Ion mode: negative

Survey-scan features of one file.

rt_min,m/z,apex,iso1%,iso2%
17.33,760.597,2.3e1,-,-
17.33,1241.890,2.2e1,-,-
17.34,1123.883,5.6e1,-,-
17.34,528.444,5.6e1,-,-
17.34,672.553,4.4e1,-,-
17.34,1296.915,4.1e1,-,-
17.34,737.512,2.3e1,-,-
17.34,899.663,2.7e1,-,-
17.34,1341.011,1.3e1,-,-
17.35,1197.896,4.1e1,-,-
17.35,691.508,3.6e1,-,-
17.35,985.793,3.2e1,-,-
17.36,1104.813,4.7e1,-,-
17.36,1093.832,3.5e1,-,-
17.36,1337.991,3.3e1,-,-
17.36,1055.758,3.1e1,-,-
17.36,759.591,3.1e1,-,-
17.36,1009.771,2.7e1,-,-
17.36,998.815,2.2e1,-,-
17.37,1101.827,5.1e1,-,-
17.37,199.854,3.9e1,-,-
17.37,1297.933,3.9e1,-,-
17.37,599.381,3.4e1,-,-
17.37,1253.897,3.0e1,70,-
17.37,1144.853,2.7e1,-,-
17.37,1061.788,2.7e1,-,-
17.37,770.443,2.5e1,-,-
17.37,1027.762,1.9e1,-,-
17.37,1702.256,1.5e1,-,-
17.38,1211.883,4.3e1,-,-
17.38,817.554,3.5e1,-,-
17.38,725.539,3.4e1,-,-
17.38,1210.852,3.4e1,-,-
17.38,1310.951,2.7e1,-,-
17.38,1099.831,2.7e1,-,-
17.38,713.179,2.3e1,-,-
17.38,1109.851,1.9e1,-,-
17.38,1160.853,1.4e1,-,-
17.39,1282.915,3.4e1,-,-
17.39,1167.845,2.4e1,-,-
17.39,1353.979,2.3e1,-,-
17.39,1047.766,5.5e1,-,-
17.39,1281.930,4.3e1,-,-
17.39,1239.889,3.8e1,-,-
17.39,1198.942,3.7e1,-,-
17.39,1153.864,2.7e1,-,-
17.39,925.221,2.7e1,-,-
17.39,1164.878,2.3e1,-,-
17.40,1065.739,5.1e1,-,-
17.40,1130.873,2.3e1,-,-
17.40,760.618,2.1e1,-,-
17.40,1255.875,1.5e1,-,-
17.41,993.773,4.9e1,-,-
17.41,829.589,4.8e1,-,-
17.41,1117.852,4.7e1,-,-
17.41,807.609,3.4e1,-,-
17.41,931.691,3.0e1,-,-
17.42,1136.858,5.8e1,-,-
17.42,577.439,3.1e1,-,-
17.42,918.677,2.8e1,-,-
17.42,586.395,2.3e1,-,-
17.42,1166.847,1.7e1,-,-
17.42,1169.862,1.7e1,-,-
17.43,1011.797,4.5e1,-,-
17.43,1007.805,3.3e1,-,-
17.43,1156.832,2.9e1,-,-
17.43,1080.742,2.4e1,-,-
17.43,1009.783,2.4e1,-,-
17.43,1323.964,2.2e1,-,-
17.43,1238.872,2.1e1,-,-
17.44,1142.822,4.5e1,-,-
17.44,1195.861,4.4e1,-,-
17.44,1163.864,3.5e1,-,-
17.44,995.776,3.2e1,-,-
17.44,1151.853,3.0e1,-,-
17.44,1031.789,1.7e1,-,-
17.45,1700.190,4.3e1,95,-
17.45,977.748,3.5e1,-,-
17.45,1197.896,3.4e1,-,-
17.45,1351.968,3.2e1,-,-
17.45,1175.852,2.8e1,-,-
17.45,1076.786,1.8e1,-,-
17.45,641.497,5.9e1,-,-
17.45,1179.861,3.2e1,-,-
17.45,1299.925,2.6e1,-,-
17.45,793.527,2.4e1,-,-
17.45,1023.769,2.3e1,-,-
17.45,1112.811,1.4e1,-,-
17.46,199.851,5.1e1,-,-
17.46,1143.862,4.8e1,-,-
17.46,1282.951,4.2e1,-,-
17.46,897.696,3.7e1,-,-
17.46,929.679,3.2e1,-,-
17.46,1050.760,3.1e1,-,-
17.46,1150.845,2.9e1,-,-
17.46,1311.968,2.3e1,-,-
17.46,1024.755,1.8e1,-,-
17.47,1123.857,5.6e1,-,-
17.47,1048.777,5.2e1,83,-
17.47,930.689,4.4e1,-,-
17.47,1128.818,2.3e1,-,-
17.48,919.677,4.5e1,-,-
17.48,1210.872,3.7e1,80,-
17.48,719.493,3.4e1,-,-
17.48,1309.941,3.1e1,-,-
17.48,899.664,2.8e1,-,-
17.48,920.697,2.4e1,-,-
17.48,1324.997,1.9e1,-,-
17.48,875.663,1.9e1,-,-
17.48,1189.842,1.5e1,-,-
17.49,1117.837,4.8e1,-,-
17.49,1093.846,3.8e1,-,-
17.49,713.174,3.1e1,-,-
17.49,905.681,2.4e1,-,-
17.49,136.891,2.4e1,-,-
17.50,845.607,5.9e1,-,-
17.50,978.771,2.9e1,-,-
17.50,911.719,2.6e1,-,-
17.50,125.931,2.4e1,-,-
17.50,1067.760,2.3e1,-,-
17.50,986.800,2.2e1,-,-
17.50,871.650,2.2e1,-,-
17.50,201.863,2.1e1,-,-
17.50,1116.850,2.0e1,-,-
17.50,944.716,1.9e1,-,-
17.50,1142.849,5.4e1,-,-
17.50,1310.917,3.2e1,-,-
17.50,983.781,2.2e1,-,-
17.51,1090.833,5.9e1,-,-
17.51,1225.877,4.2e1,-,-
17.51,1162.858,3.9e1,-,-
17.51,1267.920,3.6e1,-,-
17.51,1012.787,3.4e1,-,-
17.52,917.678,5.3e1,-,-
17.52,1282.914,5.2e1,-,-
17.52,1079.759,3.6e1,-,-
17.52,691.533,2.8e1,-,-
17.52,1298.946,2.7e1,-,-
17.53,903.668,4.2e1,-,-
17.53,1099.807,3.8e1,-,-
17.53,1337.998,3.8e1,84,-
17.53,1297.920,3.5e1,-,-
17.53,1069.754,2.7e1,-,-
17.53,1351.970,2.7e1,-,-
17.53,453.335,2.3e1,-,-
17.53,899.675,2.2e1,-,-
17.53,1005.792,2.1e1,-,-
17.54,993.785,5.7e1,-,-
17.54,199.852,3.9e1,-,-
17.54,1195.865,3.7e1,-,-
17.54,1198.922,2.8e1,-,-
17.54,481.330,2.1e1,-,-
17.55,200.859,5.2e1,-,-
17.55,888.667,4.5e1,73,-
17.55,713.506,3.5e1,46,-
17.55,1211.908,3.4e1,-,-
17.55,985.775,3.2e1,-,-
17.55,1268.887,3.0e1,-,-
17.56,437.346,4.3e1,-,-
17.56,1146.868,2.7e1,-,-
17.56,715.478,2.2e1,-,-
17.56,438.341,1.6e1,-,-
17.56,925.223,2.3e1,-,-
17.56,201.858,1.9e1,-,-
17.56,775.564,1.7e1,-,-
17.58,1149.854,4.3e1,-,-
17.58,982.773,4.2e1,-,-
17.58,1111.778,2.9e1,-,-
17.58,1009.765,2.0e1,-,-
17.58,395.256,1.9e1,-,-
17.59,214.835,5.1e1,-,-
17.59,1132.877,3.0e1,-,-
17.59,481.333,1.7e1,-,-
17.60,219.867,3.6e1,-,-
17.60,216.835,3.2e1,-,-
17.60,1163.908,2.7e1,-,-
17.60,1227.829,2.3e1,-,-
17.60,1015.774,2.0e1,-,-
17.61,207.870,3.7e1,-,-
17.61,1085.831,2.5e1,-,-
17.61,1099.823,2.3e1,-,-
17.61,1144.861,3.4e1,-,-
17.61,1280.905,1.0e1,-,-
17.62,214.839,5.1e1,-,-
17.62,130.934,4.5e1,-,-
17.62,123.904,4.2e1,-,-
17.62,759.447,3.7e1,-,-
17.62,807.613,3.1e1,-,-
17.62,1130.847,2.4e1,-,-
17.62,900.673,1.5e1,-,-
17.62,1174.885,1.4e1,-,-
17.63,1123.872,5.6e1,-,-
17.63,910.737,4.0e1,-,-
17.63,1159.863,2.8e1,-,-
17.63,134.893,2.6e1,-,-
17.63,978.796,2.3e1,-,-
17.63,1267.949,1.7e1,-,-
17.63,1323.935,1.5e1,-,-
17.64,769.410,5.0e1,-,-
17.64,132.931,3.4e1,-,-
17.65,909.735,4.3e1,-,-
17.65,1127.812,3.4e1,-,-
17.65,199.856,3.3e1,-,-
17.65,714.519,3.2e1,-,-
17.65,1001.782,2.4e1,-,-
17.66,239.060,2.1e1,-,-
17.66,1168.833,2.0e1,-,-
17.66,875.651,1.6e1,-,-
17.67,1047.769,5.6e1,85,-
17.67,1143.851,5.1e1,-,-
17.67,687.502,4.8e1,-,-
17.67,1117.863,4.5e1,-,-
17.67,1700.186,3.4e1,-,-
17.67,1211.888,3.2e1,-,-
17.67,709.466,3.6e1,-,-
17.67,1282.935,3.6e1,92,-
17.67,1223.881,3.5e1,-,-
17.67,1155.851,3.0e1,-,-
17.67,1321.346,1.5e1,-,-
17.68,1157.819,4.3e1,-,-
17.68,1104.838,4.2e1,-,-
17.68,977.749,4.1e1,61,-
17.68,781.611,3.5e1,-,-
17.68,759.605,3.4e1,75,-
17.68,1195.859,3.0e1,-,-
17.68,1116.836,2.4e1,-,-
17.69,1161.869,5.8e1,73,-
17.69,1011.801,3.9e1,-,-
17.69,831.619,3.6e1,-,-
17.69,687.525,3.1e1,-,-
17.69,1253.916,3.0e1,-,-
17.69,1150.866,2.6e1,-,-
17.69,1100.807,2.5e1,-,-
17.69,1095.812,2.4e1,-,-
17.69,1175.878,2.2e1,-,-
17.69,712.512,2.1e1,-,-
17.69,1010.762,1.9e1,-,-
17.69,1036.733,1.9e1,-,-
17.70,113.926,4.5e1,-,-
17.70,781.592,4.2e1,-,-
17.70,1144.835,3.9e1,-,-
17.70,1701.207,3.7e1,-,-
17.70,1210.866,3.1e1,-,-
17.70,641.426,2.5e1,-,-
17.70,1251.878,2.3e1,-,-
17.70,1325.950,1.7e1,-,-
17.71,1197.889,4.9e1,-,-
17.71,1102.827,4.7e1,-,-
17.71,1151.855,3.6e1,-,-
17.71,1155.826,3.6e1,-,-
17.71,1049.793,3.4e1,-,-
17.71,1240.895,2.6e1,72,-
17.71,574.442,2.6e1,-,-
17.71,1113.822,2.5e1,-,-
17.71,1177.848,2.4e1,-,-
17.71,1053.724,1.8e1,-,-
17.71,1353.992,1.8e1,-,-
17.71,1254.956,1.7e1,-,-
17.71,718.949,1.6e1,-,-
17.72,1101.809,5.8e1,-,-
17.72,982.794,4.3e1,-,-
17.72,1226.878,4.1e1,-,-
17.72,1296.937,3.9e1,-,-
17.72,1087.779,2.5e1,-,-
17.72,1138.847,2.4e1,-,-
17.72,629.453,4.6e1,-,-
17.72,1158.868,2.6e1,-,-
17.73,918.665,5.4e1,-,-
17.73,134.895,3.7e1,-,-
17.73,1224.888,3.3e1,-,-
17.73,1115.831,3.1e1,-,-
17.73,1000.788,2.9e1,-,-
17.73,1180.809,2.9e1,-,-
17.73,996.769,2.5e1,-,-
17.73,1165.849,2.0e1,-,-
17.74,813.397,5.8e1,-,-
17.74,1064.773,5.5e1,-,-
17.74,1143.847,4.7e1,-,-
17.74,985.779,4.3e1,71,-
17.74,796.395,4.2e1,-,-
17.74,1337.986,3.3e1,-,-
17.74,1239.873,3.2e1,-,-
17.74,1078.764,3.0e1,-,-
17.74,846.622,2.9e1,-,-
17.74,1156.843,2.7e1,-,-
17.75,199.851,5.2e1,-,-
17.75,1296.913,4.5e1,-,-
17.75,707.487,3.8e1,-,-
17.75,937.681,3.6e1,-,-
17.75,1196.858,3.4e1,-,-
17.75,1132.826,3.1e1,-,-
17.75,943.715,2.7e1,-,-
17.75,1077.802,2.5e1,-,-
17.75,931.677,2.4e1,-,-
17.75,780.414,2.2e1,-,-
17.76,627.432,3.0e1,-,-
17.76,799.601,2.3e1,-,-
17.76,160.916,1.9e1,-,-
17.77,1142.838,4.2e1,-,-
17.77,1157.836,4.0e1,-,-
17.77,964.778,3.9e1,-,-
17.77,900.672,3.6e1,-,-
17.77,1109.833,3.1e1,-,-
17.77,1298.960,2.0e1,-,-
17.77,1019.784,1.8e1,-,-
17.78,437.339,3.7e1,-,-
17.78,1093.845,3.6e1,-,-
17.78,872.664,3.4e1,-,-
17.78,1146.858,2.7e1,-,-
17.78,113.929,5.5e1,-,-
17.78,101.934,5.4e1,-,-
17.78,655.493,4.4e1,-,-
17.78,808.608,2.8e1,-,-
17.78,1017.805,1.8e1,-,-
17.78,1205.911,1.4e1,-,-
17.79,1123.839,5.7e1,-,-
17.79,125.931,3.9e1,-,-
17.83,709.477,5.7e1,-,-
17.83,790.541,4.8e1,-,-
17.84,542.713,4.1e1,-,-
17.85,364.792,4.5e1,-,-
17.88,163.846,5.6e1,-,-
17.88,410.763,4.8e1,-,-
17.88,208.840,3.4e1,-,-
17.89,404.727,3.9e1,-,-
17.89,245.807,3.5e1,-,-
17.89,560.675,5.6e1,-,-
17.89,168.891,5.2e1,-,-
17.89,515.677,3.4e1,-,-
17.90,187.861,5.8e1,-,-
17.90,493.724,2.8e1,-,-
17.91,726.576,5.7e1,-,-
17.91,558.681,3.8e1,-,-
17.91,562.690,3.1e1,-,-
17.91,827.488,2.5e1,-,-
17.92,362.788,4.7e1,-,-
17.92,742.576,4.6e1,-,-
17.92,650.632,4.4e1,58,-
17.92,182.896,3.5e1,-,-
17.92,130.891,2.6e1,-,-
17.92,672.644,2.4e1,-,-
17.93,755.573,5.2e1,-,-
17.93,435.725,5.0e1,-,-
17.93,788.566,4.9e1,-,-
17.93,112.986,3.8e1,-,-
17.93,767.589,2.3e1,-,-
17.93,303.799,2.2e1,-,-
17.94,601.690,3.7e1,-,-
17.94,816.555,3.3e1,-,-
17.94,626.653,3.2e1,-,-
17.94,740.572,3.0e1,-,-
17.94,451.712,2.4e1,-,-
17.94,492.720,4.5e1,-,-
17.94,775.565,3.3e1,-,-
17.94,833.563,3.3e1,-,-
17.94,700.621,3.2e1,-,-
17.94,100.935,3.0e1,-,-
17.94,162.935,2.5e1,-,-
17.94,319.801,2.4e1,-,-
17.95,728.601,5.2e1,-,-
17.95,757.554,4.3e1,-,-
17.95,376.793,4.3e1,-,-
17.95,377.797,4.2e1,-,-
17.95,704.601,3.0e1,-,-
17.95,332.807,2.9e1,-,-
17.95,346.786,2.6e1,-,-
17.95,264.874,2.0e1,-,-
17.96,335.795,3.8e1,-,-
17.96,528.711,1.6e1,-,-
17.97,638.644,5.6e1,-,-
17.97,408.789,5.5e1,-,-
17.97,362.796,4.3e1,-,-
17.97,675.640,2.9e1,-,-
17.97,260.866,2.2e1,-,-
17.98,786.569,4.1e1,-,-
17.98,572.712,4.0e1,-,-
17.98,436.727,3.4e1,-,-
17.98,586.709,3.2e1,-,-
17.98,478.723,2.2e1,-,-
17.98,739.576,1.9e1,-,-
17.98,857.517,1.8e1,-,-
17.98,565.695,1.2e1,-,-
17.99,611.697,5.7e1,-,-
17.99,640.641,4.4e1,-,-
17.99,467.767,3.8e1,-,-
17.99,129.884,3.2e1,-,-
17.99,100.933,2.9e1,-,-
17.99,605.673,2.1e1,-,-
18.00,188.935,2.5e1,-,-
18.00,101.943,2.2e1,-,-
18.00,100.955,2.1e1,-,-
18.00,522.716,2.0e1,-,-
18.00,789.580,1.7e1,-,-
18.00,348.802,1.5e1,-,-
18.00,290.798,5.0e1,-,-
18.00,363.796,3.9e1,-,-
18.00,582.712,3.9e1,-,-
18.00,523.709,3.7e1,-,-
18.00,308.858,3.6e1,-,-
18.00,673.639,3.4e1,-,-
